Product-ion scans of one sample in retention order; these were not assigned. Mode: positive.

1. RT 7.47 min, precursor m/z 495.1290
390.0845 100
292.9809 24
305.9869 19
391.0865 15
334.0209 12
293.9836 10
392.0806 8
348.0347 7
291.9751 7
252.9599 6
320.0039 6
307.9859 4
306.9936 3
251.9579 3
294.9812 3
169.9763 3
250.9476 2

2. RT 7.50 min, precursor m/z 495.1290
390.0845 100
292.9800 29
391.0882 19
305.9891 19
334.0200 10
348.0370 9
293.9868 8
392.0815 8
291.9741 6
252.9614 5
320.0037 4
335.0207 3
307.9828 3
306.9967 3
250.9460 3
251.9532 2
294.9772 2

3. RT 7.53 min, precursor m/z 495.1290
390.0845 100
292.9811 25
305.9890 23
334.0182 16
392.0811 12
391.0880 11
293.9860 10
348.0360 9
320.0018 8
291.9726 7
252.9602 7
335.0247 5
251.9526 4
306.9900 4
294.9873 3
307.9883 3
392.1034 2
365.1108 2

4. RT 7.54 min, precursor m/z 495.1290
390.0843 100
292.9807 27
305.9902 21
391.0861 18
334.0200 14
293.9846 12
348.0349 9
392.0804 8
252.9512 6
291.9734 6
320.0060 6
251.9528 5
307.9840 4
250.9452 3
295.9811 2
220.9892 2
306.9869 2
252.9666 2

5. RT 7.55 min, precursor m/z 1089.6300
1089.6307 100
639.3746 1

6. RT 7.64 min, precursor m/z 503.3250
503.3230 100
389.2534 42
390.2534 11
459.3235 8
486.3105 6
485.3177 5
212.1444 4
441.3263 4
106.0743 3
306.1594 3
198.0561 3
339.1906 3
315.1523 2
243.9883 2
461.3536 2
379.1590 2
82.0691 2
442.3317 2

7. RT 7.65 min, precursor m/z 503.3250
503.3233 100
389.2527 57
390.2581 14
459.3326 12
460.3315 9
105.0716 5
391.2455 3
461.3301 3
165.0542 3
486.3327 3
105.1432 3
486.3108 3
441.3257 2
485.3124 2
186.1383 2
116.0592 2
323.2054 2
201.0876 2

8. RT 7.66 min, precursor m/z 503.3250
503.3232 100
389.2515 56
390.2531 14
459.3311 12
441.3197 7
105.0736 6
396.8273 3
485.3122 3
442.3453 3
189.0362 2
293.0450 2
391.2233 2
165.0571 2
185.1665 2
242.0798 2
116.0540 2
86.1036 1
159.1157 1

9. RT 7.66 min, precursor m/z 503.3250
503.3227 100
389.2525 67
390.2570 12
459.3321 8
485.3218 8
460.3342 3
165.0570 3
433.7454 3
441.3257 3
105.0690 3
424.3970 2
201.0847 2
227.1314 1
287.1516 1
106.0712 1
116.0534 1
442.3224 1
189.1651 1

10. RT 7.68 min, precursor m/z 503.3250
503.3243 100
389.2535 55
390.2566 11
459.3284 7
116.0569 5
105.0694 4
172.1232 4
441.3304 3
460.3391 3
165.0588 3
458.3226 2
213.9715 2
449.3499 2
408.2766 2
485.2964 2
391.2661 2
271.1757 1
117.0522 1

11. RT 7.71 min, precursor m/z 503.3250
503.3231 100
389.2474 43
116.0546 18
172.1210 17
459.3404 15
200.9961 14
390.2685 8
485.3128 6
81.0727 5
391.2671 4
441.3257 4
95.0897 4
212.9617 4
117.0494 3
119.0963 3
91.0591 3
459.1746 3
269.9505 3

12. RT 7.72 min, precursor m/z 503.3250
503.3228 100
389.2517 69
116.0581 28
390.2592 16
418.2301 15
172.1231 13
105.0724 10
459.3344 10
461.3303 9
238.0670 9
441.3273 8
442.3322 8
222.1081 7
109.0717 7
284.0503 7
119.0404 6
170.8733 5
137.1359 5

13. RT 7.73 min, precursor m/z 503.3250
503.3200 100
389.2508 51
390.2635 18
441.3035 13
353.9646 12
172.1185 11
459.3362 11
131.0774 8
88.0202 8
116.0595 7
441.3272 6
244.0629 6
190.0388 5
179.0779 5
462.3006 5
442.2929 5
486.3157 5
199.0094 5

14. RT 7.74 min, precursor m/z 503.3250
503.3188 100
389.2531 54
390.2447 46
459.3313 34
201.1253 24
203.1239 23
136.0699 18
116.0549 11
425.7859 11
82.0695 9
121.0683 9
279.1814 9
486.3245 9
133.1081 9
166.0618 9
310.2987 8
84.0460 8
184.0900 8

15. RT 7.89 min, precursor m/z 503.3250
459.3338 100
460.3352 39
503.3265 17
461.3521 10
167.1496 7
383.1309 5
212.0183 4
442.3366 4
83.0512 4
441.3136 4
379.2238 3
131.0872 3
201.1558 3
161.1050 2
117.0707 2
338.2267 2
305.9985 2
381.1910 2

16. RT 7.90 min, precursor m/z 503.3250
459.3331 100
460.3351 36
243.0491 4
442.3124 4
245.2421 3
155.1253 3
231.1868 3
445.1588 2
345.9112 2
236.1554 2
355.1252 2
461.3481 2

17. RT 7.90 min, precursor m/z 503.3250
459.3316 100
460.3359 38
441.3171 10
461.3359 6
333.8506 5
273.1116 5
97.0687 5
462.3333 5
431.1147 4
465.7717 4
465.3126 3
167.0625 3
293.1757 3
199.1216 3
442.3159 3
256.2325 2
309.1920 2
389.2441 2

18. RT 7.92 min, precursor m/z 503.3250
459.3320 100
460.3356 37
441.3057 9
156.1369 6
460.3721 5
116.0395 5
293.1528 5
183.0225 4
463.3525 4
397.1761 4
176.0406 4
203.1098 4
335.2536 4
122.0763 3
345.1059 3
354.2140 3
396.4592 3
302.1466 3

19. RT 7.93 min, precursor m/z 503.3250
459.3314 100
460.3240 38
273.1352 19
442.3073 15
154.1302 8
460.3495 8
309.0747 7
461.3251 7
487.2839 7
189.1737 6
120.9705 6
184.1267 6
458.3018 6
96.0940 5
95.0867 5
307.0420 5
380.1292 5
414.8331 5

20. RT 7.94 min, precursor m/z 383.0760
116.0568 100
88.0252 52
210.9572 19
204.0956 12
172.1177 9
105.0751 8
177.9742 7
156.0962 6
162.0361 6
117.0674 5
84.0875 5
59.9956 5
256.0436 4
140.1502 4
164.0334 4
299.1950 4
181.9752 4
251.9911 4

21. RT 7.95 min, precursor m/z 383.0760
116.0570 100
88.0267 49
59.9930 11
204.0968 10
210.9598 10
148.0257 8
162.0512 7
117.0594 6
95.0899 6
131.0925 6
366.1185 6
117.9764 6
96.0924 5
172.1211 5
140.1463 5
84.0813 4
178.9859 4
213.9604 4

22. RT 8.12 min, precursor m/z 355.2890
355.2860 100
95.0872 37
258.8828 32
81.0712 20
133.1052 17
91.0605 15
120.0893 15
79.0595 14
97.0447 13
115.0561 12
210.9390 12
123.0645 11
135.1205 8
68.0612 7
166.9670 6
97.0552 6
88.0799 6
94.0752 6

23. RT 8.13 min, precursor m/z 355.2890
355.2881 100
161.0975 31
99.0656 14
93.0699 12
95.0887 12
61.0156 11
97.0479 10
120.0913 8
107.0880 8
91.0524 8
233.0759 6
77.0445 6
117.0218 6
79.0603 6
113.0844 6
119.0977 6
109.1086 6
111.0647 5

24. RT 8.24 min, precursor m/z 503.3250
503.3221 100
389.2509 50
441.3211 38
459.3325 15
485.3098 14
442.3196 12
460.3326 11
486.3117 10
309.1851 7
390.2595 4
390.2398 4
186.1136 3
254.1223 3
176.0117 2
227.2632 2
164.0889 2
215.1463 1
210.1340 1

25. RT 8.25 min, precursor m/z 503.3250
503.3227 100
389.2537 36
441.3219 30
459.3304 23
485.3083 15
390.2639 12
486.3109 6
442.3386 6
309.1883 5
442.3128 4
107.0886 3
291.1802 3
360.2517 3
460.3313 2
135.0478 2
442.2960 2
171.0826 2
379.2718 2

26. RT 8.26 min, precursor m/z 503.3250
503.3214 100
389.2498 47
441.3199 26
459.3297 19
485.3092 15
390.2522 12
442.3226 7
460.3344 5
486.3053 3
309.1861 2
283.1588 2
391.2577 2
378.2662 2
406.3002 2
443.3275 2
486.3301 2
462.1599 2
345.2243 1

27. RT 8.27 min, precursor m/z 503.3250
503.3241 100
389.2567 55
441.3210 33
459.3316 22
390.2555 11
485.3107 11
442.3195 10
460.3336 7
309.1891 7
391.2576 5
486.3163 3
405.2335 2
461.3328 2
310.1967 2
265.1599 2
360.2529 2
69.0884 2
378.2526 2

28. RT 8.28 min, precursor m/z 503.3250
503.3227 100
389.2511 54
441.3200 25
459.3280 24
485.3124 16
460.3371 10
390.2542 9
442.3242 9
309.1863 8
486.3166 4
378.2558 2
361.2562 2
266.1754 2
407.7862 1
404.2373 1
308.1745 1
400.4894 1
391.2612 1

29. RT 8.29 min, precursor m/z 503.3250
503.3235 100
389.2527 46
441.3237 33
459.3326 27
390.2527 18
442.3226 12
485.3062 12
460.3372 11
309.1882 7
486.3108 6
391.2581 4
291.1758 4
461.3429 3
486.3333 3
216.0383 3
255.0949 3
487.3231 3
407.7944 2

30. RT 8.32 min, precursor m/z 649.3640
649.3610 100
127.0392 12
111.0446 9
199.0976 8
156.0803 7
215.0951 5
186.0908 4
112.0515 3
413.1966 3
453.2340 3
545.3041 2
98.0371 2
428.2219 2
529.2615 2
142.0649 2
95.0518 1
544.2855 1
83.0129 1

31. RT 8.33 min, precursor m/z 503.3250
503.3241 100
389.2554 67
441.3255 50
83.0481 23
308.1800 23
459.3324 22
442.3234 16
173.1378 16
408.1061 15
485.3188 15
363.2169 12
227.0651 12
485.3600 11
174.1045 10
229.1245 10
112.1151 9
134.0904 9
140.1582 9

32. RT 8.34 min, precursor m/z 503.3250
503.3238 100
441.3150 19
459.3250 16
485.3127 14
389.2345 11
389.2792 7
115.0568 6
140.1100 6
442.3279 5
158.0355 5
432.9766 4
394.3583 4
261.1532 4
97.0663 4
310.1921 4
246.8761 4
260.1066 4
159.1224 4

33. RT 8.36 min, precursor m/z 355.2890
81.0735 100
95.0897 70
93.0714 55
109.1055 40
105.0741 29
121.1064 26
107.0881 23
161.1380 15
123.1239 15
79.0585 13
119.0916 13
147.1180 12
67.0584 12
83.0870 11
91.0587 11
97.0681 11
133.1094 11
135.1242 11

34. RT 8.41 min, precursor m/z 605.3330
605.3345 100
428.2180 10
501.2731 9
413.1950 9
485.2418 7
409.2088 6
112.0537 6
500.2647 5
171.0694 5
142.0633 4
395.2022 4
429.2204 4
367.1789 3
502.2790 3
414.2017 3
199.0972 3
172.0633 2
83.0145 2

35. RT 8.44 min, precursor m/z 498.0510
454.0208 100
480.0371 54
456.0234 47
482.0338 27
328.8997 24
455.0237 19
368.9168 18
481.0392 15
483.0361 9
370.9171 9
330.8976 7
320.9311 7
457.0211 6
376.0671 6
245.9141 5
446.0508 5
423.9724 5
498.0535 4

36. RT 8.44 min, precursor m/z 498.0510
454.0207 100
480.0364 67
456.0195 51
482.0360 28
328.8998 21
455.0277 17
368.9194 11
481.0389 11
330.9002 9
446.0490 8
370.9136 7
457.0180 7
245.9157 6
326.9057 5
354.9183 5
309.9515 4
498.0470 4
296.9233 4

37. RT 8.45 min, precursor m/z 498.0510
454.0221 100
480.0391 72
482.0381 41
456.0190 39
328.8998 23
455.0280 16
368.9223 15
481.0399 12
361.9548 11
330.8998 11
370.9128 10
354.0230 9
296.9203 7
409.9599 6
354.9088 6
498.0477 6
322.9290 5
483.0374 5

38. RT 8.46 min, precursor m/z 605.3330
605.3310 100
501.2638 13
485.2391 12
428.2221 11
413.1963 11
112.0505 11
155.0699 10
171.0673 9
142.0663 9
83.0145 8
429.2238 5
98.0411 5
468.9036 5
409.2017 4
199.1038 4
368.1797 3
367.1618 3
395.1988 3

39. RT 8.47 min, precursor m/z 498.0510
454.0232 100
480.0361 84
456.0217 74
482.0345 33
328.8977 29
455.0268 26
368.9122 17
481.0348 14
457.0201 14
330.8947 13
361.9539 11
395.9306 11
483.0374 8
268.9125 8
369.9234 7
397.9543 6
360.9520 6
206.9987 5

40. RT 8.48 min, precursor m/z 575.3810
255.1804 100
531.3831 71
172.1119 60
425.3209 60
480.0092 31
362.2322 28
488.3319 28
255.1959 26
480.9983 24
169.1043 22
113.0633 22
295.3176 20
376.0731 20
485.3368 19
143.0852 17
487.3354 17
444.3349 16
299.0554 16

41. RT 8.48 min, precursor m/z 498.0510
454.0224 100
456.0241 47
480.0392 47
482.0376 36
328.9036 28
481.0504 23
368.9236 17
455.0228 16
498.0459 12
330.9066 10
370.9163 6
435.9436 6
320.9228 5
411.9621 5
296.9277 5
326.9110 5
384.1228 5
286.8814 4

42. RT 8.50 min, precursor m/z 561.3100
376.0681 100
561.3079 73
377.0701 39
428.2172 27
392.0976 27
378.0648 20
413.1972 19
472.1002 18
337.1601 15
429.2219 13
365.1770 13
394.0851 13
292.9787 12
441.2179 11
418.0837 11
305.9962 11
367.1753 10
393.1019 9

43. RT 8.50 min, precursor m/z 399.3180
399.3140 100
70.0687 12
197.1519 4
214.0649 3
107.0904 3
120.0687 3
180.1843 3
85.1081 3
188.0673 2
299.8572 2
83.0192 2
97.1061 2
104.0543 2
127.0480 2
169.0123 2
191.0890 2
217.0855 2
95.0856 2

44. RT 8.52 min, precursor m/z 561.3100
561.3063 100
376.0693 81
413.1999 32
428.2254 21
378.0640 20
392.1004 19
414.2032 15
367.1687 14
393.1034 14
151.0465 13
305.9841 12
377.0645 12
365.1761 11
337.1617 11
292.9749 10
394.0806 10
85.0858 8
304.3011 7

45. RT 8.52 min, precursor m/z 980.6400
328.1993 100
213.1659 56
310.2053 55
229.1259 41
427.2848 35
185.1692 35
86.0998 24
201.1257 22
311.2173 21
328.2291 19
443.2547 14
409.2812 14
297.1860 12
441.3082 12
526.3957 12
211.1070 12
423.2879 11
170.1178 11

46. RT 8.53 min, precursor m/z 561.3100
561.3086 100
376.0667 92
392.0988 63
428.2161 58
413.1956 46
377.0692 42
394.0975 32
367.1761 27
429.2283 21
151.0514 19
418.0809 16
386.4204 14
419.0798 14
456.2301 14
251.9712 13
472.0836 12
338.1753 12
457.2657 12

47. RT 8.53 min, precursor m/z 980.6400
328.1923 100
213.1653 88
310.2061 76
185.1694 64
427.2674 59
441.2954 57
201.1283 56
86.0997 49
409.2787 48
282.2018 46
229.1249 39
328.2133 38
522.3574 32
427.2950 29
328.2232 27
540.3647 25
245.1955 21
884.6467 20

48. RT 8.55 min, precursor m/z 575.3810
575.3806 100
487.3296 41
531.3805 27
255.1760 20
443.3348 16
532.3800 13
481.9841 12
531.4103 9
124.0444 8
259.1642 8
309.1232 8
480.0109 8
109.1056 7
458.3154 7
430.2697 6
488.3340 6
361.2289 6
260.0591 6

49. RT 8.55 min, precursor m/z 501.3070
387.2369 100
388.2440 20
306.1627 18
136.0678 17
323.1605 13
95.0899 13
325.1909 9
107.0930 9
456.0081 9
400.9490 9
185.1339 8
277.1493 8
277.9899 7
189.0935 7
458.3134 7
457.3232 7
390.2828 6
171.0827 6

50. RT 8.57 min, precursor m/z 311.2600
135.0471 100
161.1019 82
146.0779 23
119.0838 13
91.0587 13
118.0801 12
77.0431 10
92.0339 8
107.0519 6
79.0519 5
162.0943 5
214.8741 5
92.0854 5
105.0676 5
107.1063 5
133.1043 5
105.0383 4
174.1250 4

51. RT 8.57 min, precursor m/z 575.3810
575.3853 100
531.3859 59
487.3337 16
532.3861 16
256.1790 9
136.0632 8
441.3370 8
236.1051 7
113.0632 7
111.0445 6
255.1774 6
443.3255 6
533.4224 6
297.1823 5
461.3177 5
444.2948 5
163.1576 4
518.0386 4

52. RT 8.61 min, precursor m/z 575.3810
531.3942 100
255.1756 48
113.0618 26
532.3905 24
374.2716 19
487.3284 19
70.0631 18
256.1832 14
444.3362 12
443.3029 12
205.1264 12
95.0863 10
295.2277 10
485.3278 10
487.3015 10
256.1946 10
336.0840 9
488.3269 9

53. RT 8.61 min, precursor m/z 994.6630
441.2938 100
227.1806 60
328.2188 50
423.2900 49
310.2080 48
199.1863 38
328.1927 35
554.3843 33
201.1295 29
86.0983 24
395.2793 24
342.2107 23
229.1218 22
245.1933 22
311.2066 15
536.3800 15
326.2504 14
685.4572 14

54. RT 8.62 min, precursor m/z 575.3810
575.3867 100
531.3964 58
255.1770 18
487.3092 13
179.0757 11
256.1818 11
487.3398 10
446.0870 9
557.4486 9
331.1729 8
532.3969 7
377.2492 5
444.3199 5
485.3076 5
394.9043 5
307.3441 4
98.9821 4
315.2029 4

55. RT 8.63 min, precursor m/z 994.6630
441.2955 100
227.1814 70
328.2188 64
310.2067 52
423.2952 30
342.2134 30
201.1284 29
328.1894 28
86.1009 28
554.3858 27
685.4622 24
199.1859 23
245.1941 21
395.2783 18
229.1224 18
311.2037 16
213.1656 13
536.3742 11

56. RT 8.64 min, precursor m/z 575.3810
531.3882 100
532.3922 52
113.0615 50
255.1776 30
362.0769 21
533.3880 20
487.3303 20
444.3525 20
147.0502 19
479.9956 17
443.3398 15
446.1125 15
503.3278 15
111.0483 15
379.8771 15
147.0864 14
476.8125 14
362.2264 14

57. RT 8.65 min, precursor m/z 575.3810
255.1803 100
531.3959 98
575.3748 76
408.1151 49
113.0635 35
533.3909 32
532.3868 30
390.1013 23
164.1044 20
443.3557 20
485.3063 19
91.0582 18
361.2272 16
159.1214 15
111.0436 15
269.1522 15
443.3199 14
307.1020 13

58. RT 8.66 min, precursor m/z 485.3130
227.9615 100
219.1827 94
199.9305 80
416.8362 70
441.3196 63
86.0979 45
485.3121 43
101.0658 36
164.0730 32
229.9461 31
132.0534 30
203.1332 28
186.9769 27
334.0233 27
285.3445 26
225.0394 25
359.7490 25
154.1222 24

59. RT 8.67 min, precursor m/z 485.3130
219.1828 100
167.9593 43
136.0656 40
132.0585 39
203.1503 32
227.9625 32
154.1262 31
220.1852 22
99.0498 21
72.0855 21
386.1182 20
155.0667 20
354.1194 20
448.1560 17
88.0814 17
122.9340 17
274.1683 16
111.1261 15

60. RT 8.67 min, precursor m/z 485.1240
219.1799 100
132.0512 33
227.9610 22
161.0991 16
307.9781 14
72.0526 13
95.0836 12
240.0304 12
127.1062 11
133.1070 10
203.1478 10
267.1322 9
422.2597 9
137.0712 9
220.1808 8
443.3347 7
281.1041 7
249.0352 6

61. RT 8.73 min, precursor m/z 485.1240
485.1223 100
219.1736 26
227.9682 11
111.1043 9
132.0544 8
102.0591 8
181.1666 8
219.1902 7
169.1449 7
228.9579 7
91.9394 7
443.3196 7
184.1192 7
154.1282 6
336.2774 6
226.1671 6
239.1162 5
300.2274 4

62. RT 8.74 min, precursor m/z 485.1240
485.1286 100
154.1206 21
86.0958 15
390.0922 11
161.1002 11
444.1312 9
219.1801 9
84.0495 9
441.3082 8
85.0200 7
223.1565 7
125.1005 6
215.0236 6
132.0513 6
227.9696 6
82.0694 5
220.1853 5
321.1628 5

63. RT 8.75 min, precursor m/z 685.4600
199.1855 100
86.1000 47
227.1789 37
201.1304 24
185.1704 22
121.0155 12
267.2546 11
245.1910 10
342.2169 10
228.1792 10
213.1689 9
229.1231 8
211.0312 7
329.1948 7
154.1597 7
482.0244 7
200.1871 6
253.2326 6

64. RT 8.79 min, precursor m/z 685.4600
199.1852 100
227.1816 72
201.1290 51
86.0995 51
229.1246 20
213.1545 20
267.2515 18
328.1945 14
494.0234 12
185.1698 11
342.2326 9
548.0168 9
342.2021 8
228.1791 7
254.2253 7
202.1281 6
200.1944 6
278.0957 6

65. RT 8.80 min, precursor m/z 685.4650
199.1854 100
86.0989 69
328.1904 30
227.1778 25
201.1294 12
333.1692 12
494.0333 12
200.1890 12
229.1215 11
441.2672 11
136.0562 10
685.4750 9
187.1074 7
246.2287 7
215.1106 7
97.1052 7
373.1745 7
329.2131 6

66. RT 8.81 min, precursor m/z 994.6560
441.2928 100
328.2097 99
310.2073 66
227.1809 60
423.2891 43
199.1851 42
554.3833 33
86.0997 31
342.2098 30
201.1289 28
229.1228 23
685.4604 21
395.2781 19
442.2982 18
245.1897 15
311.2091 14
536.3755 12
413.2969 11

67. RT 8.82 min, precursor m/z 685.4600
199.1857 100
494.0151 83
227.1808 61
328.1889 33
200.1903 17
455.2940 17
185.1721 17
183.1143 17
201.1364 16
228.1874 16
685.4661 16
298.1097 14
277.2204 11
86.0972 11
245.1848 11
548.0259 9
215.1164 9
412.0152 8

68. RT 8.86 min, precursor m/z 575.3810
575.3809 100
390.0867 49
461.3171 32
443.3380 17
391.0818 13
531.4018 11
531.4263 10
392.0808 9
441.3406 9
462.3132 8
292.9763 8
531.3774 7
113.0633 7
509.2137 6
463.3230 6
310.1857 6
293.9839 5
371.2395 5

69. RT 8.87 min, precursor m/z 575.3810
575.3817 100
531.3896 33
390.0827 31
461.3122 23
441.3262 18
560.1914 16
443.3072 16
442.3161 15
334.0250 13
391.0901 13
113.0538 11
462.3114 9
390.0625 9
451.2992 7
485.3158 7
463.3253 7
392.0779 6
443.3446 6

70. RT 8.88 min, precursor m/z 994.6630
441.2950 100
328.2127 83
227.1799 59
423.2885 52
199.1863 48
310.2068 38
86.0996 34
201.1280 34
685.4658 31
554.3864 30
229.1240 30
342.2108 23
283.2083 18
329.2094 16
245.1934 16
526.3921 14
185.1694 14
536.3747 13

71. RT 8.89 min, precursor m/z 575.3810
575.3823 100
531.3922 31
390.0816 22
441.3226 21
462.3271 17
488.3342 10
138.1331 9
532.5058 9
392.0649 9
391.0908 8
406.1218 6
305.9829 6
389.2529 6
361.2556 6
432.0910 6
487.3321 6
91.0572 5
533.4072 5

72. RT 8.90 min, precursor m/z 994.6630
441.2930 100
310.2057 89
227.1812 73
423.2927 57
342.2059 54
199.1850 51
328.2176 49
328.1916 39
229.1261 36
554.3764 33
86.1001 29
441.2659 29
201.1282 26
685.4825 23
213.1664 21
311.2120 19
215.1043 18
653.4481 17

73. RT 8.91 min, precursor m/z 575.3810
575.3844 100
531.3898 83
390.0811 62
532.3972 24
441.3099 21
531.4341 17
113.0618 15
223.9977 14
334.0355 10
130.0838 10
400.1050 10
434.0878 8
443.3040 8
443.3221 8
461.3112 8
348.0453 8
214.0756 8
391.0876 7

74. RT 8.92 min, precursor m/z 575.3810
390.0869 100
575.3815 66
531.3940 63
532.3873 34
391.0901 30
441.3159 16
147.0787 14
136.0656 14
461.3034 11
334.0164 11
305.9840 10
214.0784 9
151.0455 9
392.0770 6
111.0447 6
255.1675 6
433.0958 6
293.9800 5

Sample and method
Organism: Bacillus velezensis and Gaeumannomyces graminis
Acquired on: Xevo G2 Q-Tof
Preparation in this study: Extracts from agar cultures analysed by LC-MS on a Xevo G2 Q-Tof, centroid data; three injections per sample.
Sample: setting: interaction zone; treatment: co-culture with G. graminis
Title: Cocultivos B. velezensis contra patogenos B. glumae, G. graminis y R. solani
